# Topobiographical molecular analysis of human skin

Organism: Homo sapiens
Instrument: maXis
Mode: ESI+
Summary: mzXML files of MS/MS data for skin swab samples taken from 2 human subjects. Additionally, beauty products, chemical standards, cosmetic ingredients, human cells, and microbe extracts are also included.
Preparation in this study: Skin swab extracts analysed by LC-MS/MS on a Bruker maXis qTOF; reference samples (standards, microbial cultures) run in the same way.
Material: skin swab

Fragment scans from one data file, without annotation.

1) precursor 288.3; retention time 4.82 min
1. 147.1;0.053
2. 165.1;0.073
3. 188.1;0.070
4. 227.1;0.059
5. 234.2;0.053
6. 235.8;0.062
7. 245.1;0.053
8. 248.0;0.070
9. 288.3;1.000

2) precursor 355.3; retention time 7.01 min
1. 113.1;0.058
2. 127.1;0.079
3. 135.1;0.058
4. 167.2;0.067
5. 201.0;0.070
6. 203.0;0.056
7. 261.2;0.056
8. 287.9;0.056
9. 288.9;0.058
10. 291.9;0.056
11. 295.3;0.132
12. 313.3;0.190
13. 331.3;0.146
14. 355.3;1.000

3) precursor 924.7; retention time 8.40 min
1. 227.2;0.133
2. 250.9;0.070
3. 283.3;0.081
4. 311.3;0.107
5. 321.9;0.111
6. 341.9;0.070
7. 431.9;0.076
8. 566.0;0.151
9. 678.0;0.161
10. 790.0;0.095
11. 922.0;1.000
12. 923.0;0.270
13. 924.6;0.099
14. 924.7;0.167

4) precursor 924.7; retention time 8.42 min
1. 227.2;0.073
2. 250.9;0.083
3. 255.2;0.129
4. 311.3;0.158
5. 321.9;0.075
6. 433.9;0.078
7. 566.0;0.070
8. 676.0;0.070
9. 678.0;0.129
10. 790.0;0.160
11. 791.0;0.083
12. 922.0;1.000
13. 923.0;0.262
14. 924.7;0.243

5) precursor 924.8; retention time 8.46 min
1. 227.2;0.190
2. 239.0;0.072
3. 255.2;0.072
4. 283.3;0.126
5. 311.3;0.207
6. 312.3;0.058
7. 321.9;0.064
8. 566.0;0.102
9. 678.0;0.169
10. 790.0;0.096
11. 791.0;0.068
12. 922.0;1.000
13. 923.0;0.213
14. 924.7;0.264

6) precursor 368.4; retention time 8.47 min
1. 119.1;0.054
2. 142.1;0.049
3. 187.1;0.049
4. 273.3;0.054
5. 326.9;0.044
6. 366.1;0.091
7. 368.4;1.000

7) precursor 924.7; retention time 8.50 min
1. 227.2;0.101
2. 228.2;0.082
3. 239.0;0.078
4. 311.3;0.169
5. 312.3;0.093
6. 433.9;0.085
7. 453.9;0.113
8. 566.0;0.085
9. 678.0;0.163
10. 790.0;0.163
11. 916.1;0.070
12. 922.0;1.000
13. 923.0;0.274
14. 924.7;0.214

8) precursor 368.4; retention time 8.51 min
1. 108.0;0.070
2. 129.0;0.081
3. 139.1;0.067
4. 141.1;0.067
5. 147.1;0.120
6. 217.2;0.085
7. 228.9;0.074
8. 259.3;0.092
9. 261.2;0.070
10. 284.8;0.074
11. 292.8;0.074
12. 301.2;0.067
13. 366.1;0.092
14. 368.4;1.000

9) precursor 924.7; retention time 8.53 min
1. 227.2;0.110
2. 228.2;0.081
3. 247.9;0.142
4. 250.9;0.094
5. 283.3;0.126
6. 311.3;0.202
7. 321.9;0.156
8. 454.9;0.113
9. 566.0;0.196
10. 678.0;0.269
11. 790.0;0.261
12. 922.0;1.000
13. 923.0;0.360
14. 924.7;0.142

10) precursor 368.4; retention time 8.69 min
1. 141.1;0.030
2. 175.1;0.024
3. 198.2;0.031
4. 233.2;0.028
5. 236.9;0.031
6. 366.1;0.043
7. 368.2;0.030
8. 368.4;1.000

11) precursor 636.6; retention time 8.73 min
1. 106.1;0.065
2. 125.1;0.078
3. 151.2;0.068
4. 178.1;0.068
5. 181.7;0.085
6. 214.1;0.088
7. 231.2;0.072
8. 285.3;0.075
9. 311.1;0.091
10. 311.3;0.560
11. 312.3;0.121
12. 593.5;0.068
13. 634.6;0.098
14. 636.6;1.000

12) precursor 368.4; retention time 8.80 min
1. 122.5;0.029
2. 144.0;0.033
3. 147.1;0.032
4. 173.1;0.026
5. 230.9;0.033
6. 289.3;0.030
7. 366.1;0.086
8. 368.4;1.000

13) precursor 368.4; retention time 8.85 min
1. 117.1;0.054
2. 147.1;0.085
3. 243.2;0.059
4. 337.7;0.057
5. 366.1;0.160
6. 366.4;0.065
7. 368.4;1.000
8. 368.5;0.057

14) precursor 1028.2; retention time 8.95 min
1. 133.1;0.184
2. 137.1;0.099
3. 200.2;0.123
4. 210.1;0.089
5. 227.2;1.000
6. 228.2;0.147
7. 255.2;0.672
8. 256.2;0.106
9. 283.3;0.109
10. 386.7;0.089
11. 1025.6;0.113
12. 1025.7;0.345
13. 1026.2;0.410
14. 1028.2;0.300

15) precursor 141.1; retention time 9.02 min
1. 98.1;0.056
2. 99.1;0.061
3. 112.1;0.251
4. 113.1;0.038
5. 121.0;0.064
6. 139.1;0.061
7. 141.1;1.000
8. 141.1;0.073

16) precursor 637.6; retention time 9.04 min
1. 255.2;0.040
2. 283.3;0.109
3. 309.3;0.075
4. 311.3;1.000
5. 311.4;0.038
6. 312.3;0.241
7. 313.3;0.043
8. 601.8;0.037
9. 628.0;0.037
10. 634.6;0.054
11. 635.5;0.049
12. 637.4;0.037
13. 637.6;0.661
14. 638.0;0.059

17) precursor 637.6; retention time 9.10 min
1. 255.2;0.093
2. 283.3;0.159
3. 309.3;0.095
4. 311.3;1.000
5. 312.3;0.263
6. 313.3;0.056
7. 629.5;0.049
8. 634.6;0.049
9. 635.4;0.059
10. 635.5;0.062
11. 636.0;0.057
12. 637.5;0.162
13. 637.6;0.613
14. 638.0;0.144

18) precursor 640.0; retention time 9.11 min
1. 123.1;0.111
2. 255.2;0.090
3. 283.3;0.102
4. 284.3;0.075
5. 311.3;1.000
6. 312.3;0.524
7. 313.3;0.117
8. 604.3;0.069
9. 636.6;0.120
10. 636.6;0.931
11. 637.5;0.225
12. 637.6;0.608
13. 638.0;0.329
14. 640.0;0.254

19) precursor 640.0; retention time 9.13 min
1. 253.1;0.051
2. 255.2;0.116
3. 256.2;0.085
4. 283.3;0.119
5. 310.2;0.051
6. 311.3;1.000
7. 312.3;0.324
8. 313.3;0.051
9. 636.6;0.658
10. 637.5;0.306
11. 637.6;0.472
12. 638.0;0.101
13. 639.6;0.094
14. 640.0;0.103

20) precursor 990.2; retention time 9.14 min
1. 137.1;0.085
2. 156.1;0.096
3. 227.2;1.000
4. 228.2;0.103
5. 255.2;0.118
6. 283.3;0.099
7. 505.2;0.081
8. 907.6;0.081
9. 986.1;0.092
10. 986.6;0.114
11. 987.2;0.180
12. 987.7;0.088
13. 990.2;0.147
14. 990.2;0.132

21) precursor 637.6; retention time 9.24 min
1. 95.1;0.055
2. 227.2;0.066
3. 255.2;0.074
4. 283.3;0.085
5. 298.7;0.063
6. 310.3;0.066
7. 311.3;1.000
8. 312.3;0.279
9. 326.3;0.057
10. 634.6;0.066
11. 635.4;0.057
12. 637.4;0.096
13. 637.6;0.528
14. 638.0;0.060

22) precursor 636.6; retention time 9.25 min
1. 102.1;0.055
2. 109.1;0.041
3. 135.1;0.047
4. 165.4;0.047
5. 258.1;0.057
6. 283.3;0.064
7. 309.3;0.049
8. 310.3;0.084
9. 311.3;0.819
10. 312.3;0.066
11. 464.9;0.047
12. 634.6;0.045
13. 636.5;0.047
14. 636.6;1.000

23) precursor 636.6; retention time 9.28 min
1. 221.3;0.067
2. 256.2;0.064
3. 283.3;0.064
4. 311.3;0.731
5. 312.2;0.061
6. 312.3;0.271
7. 314.3;0.061
8. 335.4;0.061
9. 341.3;0.073
10. 606.4;0.073
11. 620.5;0.064
12. 634.5;0.061
13. 634.6;0.131
14. 636.6;1.000

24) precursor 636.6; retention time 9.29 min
1. 125.1;0.051
2. 300.8;0.049
3. 310.4;0.044
4. 311.3;0.490
5. 311.7;0.070
6. 312.3;0.133
7. 313.3;0.049
8. 331.9;0.054
9. 422.8;0.044
10. 432.8;0.044
11. 634.6;0.056
12. 636.6;1.000

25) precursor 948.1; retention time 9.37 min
1. 133.1;0.129
2. 137.1;0.082
3. 199.2;0.058
4. 200.2;0.055
5. 227.2;1.000
6. 228.2;0.115
7. 233.1;0.058
8. 255.2;0.091
9. 303.2;0.060
10. 311.3;0.074
11. 513.4;0.060
12. 945.6;0.126
13. 946.2;0.162
14. 948.1;0.088

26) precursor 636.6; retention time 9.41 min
1. 95.1;0.051
2. 111.1;0.064
3. 125.1;0.056
4. 249.0;0.056
5. 278.2;0.059
6. 283.3;0.051
7. 288.0;0.054
8. 311.3;1.000
9. 312.3;0.194
10. 313.3;0.071
11. 346.8;0.054
12. 375.7;0.074
13. 548.7;0.061
14. 636.6;0.814

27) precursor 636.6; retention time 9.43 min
1. 98.1;0.046
2. 107.1;0.039
3. 108.0;0.044
4. 255.2;0.059
5. 283.3;0.032
6. 311.3;0.345
7. 312.3;0.135
8. 313.3;0.041
9. 336.9;0.052
10. 352.4;0.046
11. 362.9;0.037
12. 634.6;0.055
13. 636.3;0.034
14. 636.6;1.000

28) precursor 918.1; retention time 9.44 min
1. 117.1;0.086
2. 133.1;0.139
3. 227.2;1.000
4. 228.2;0.176
5. 243.1;0.090
6. 255.2;0.318
7. 256.2;0.212
8. 263.2;0.086
9. 375.2;0.098
10. 915.1;0.106
11. 915.6;0.302
12. 916.1;0.371
13. 918.1;0.151
14. 918.3;0.114

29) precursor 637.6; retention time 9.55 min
1. 93.1;0.085
2. 97.1;0.081
3. 102.1;0.074
4. 135.1;0.078
5. 162.3;0.089
6. 165.2;0.078
7. 166.1;0.089
8. 311.3;1.000
9. 312.3;0.204
10. 313.3;0.067
11. 326.4;0.070
12. 558.4;0.070
13. 637.6;0.544

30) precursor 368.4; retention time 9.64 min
1. 193.2;0.071
2. 237.9;0.059
3. 302.8;0.056
4. 308.2;0.068
5. 349.3;0.056
6. 353.4;0.062
7. 366.1;0.201
8. 366.3;0.059
9. 368.4;1.000

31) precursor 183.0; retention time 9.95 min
1. 96.0;0.052
2. 98.0;1.000
3. 100.0;0.099
4. 114.0;0.225
5. 116.0;0.051
6. 117.0;0.143
7. 118.0;0.081
8. 140.0;0.055
9. 141.0;0.049
10. 142.0;0.784
11. 143.0;0.060
12. 144.0;0.070
13. 160.0;0.302
14. 162.0;0.065

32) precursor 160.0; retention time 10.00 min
1. 96.0;0.105
2. 97.0;0.297
3. 98.0;0.537
4. 114.0;0.166
5. 115.0;0.355
6. 116.0;0.156
7. 129.0;0.332
8. 132.0;0.147
9. 135.9;0.220
10. 140.0;0.121
11. 141.0;0.166
12. 142.0;1.000
13. 145.9;0.134
14. 160.0;0.565

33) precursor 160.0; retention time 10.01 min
1. 97.0;0.235
2. 98.0;1.000
3. 107.0;0.116
4. 114.0;0.445
5. 115.0;0.140
6. 116.0;0.351
7. 117.9;0.164
8. 129.0;0.268
9. 132.0;0.136
10. 135.9;0.263
11. 142.0;0.629
12. 143.0;0.105
13. 150.0;0.103
14. 160.0;0.283
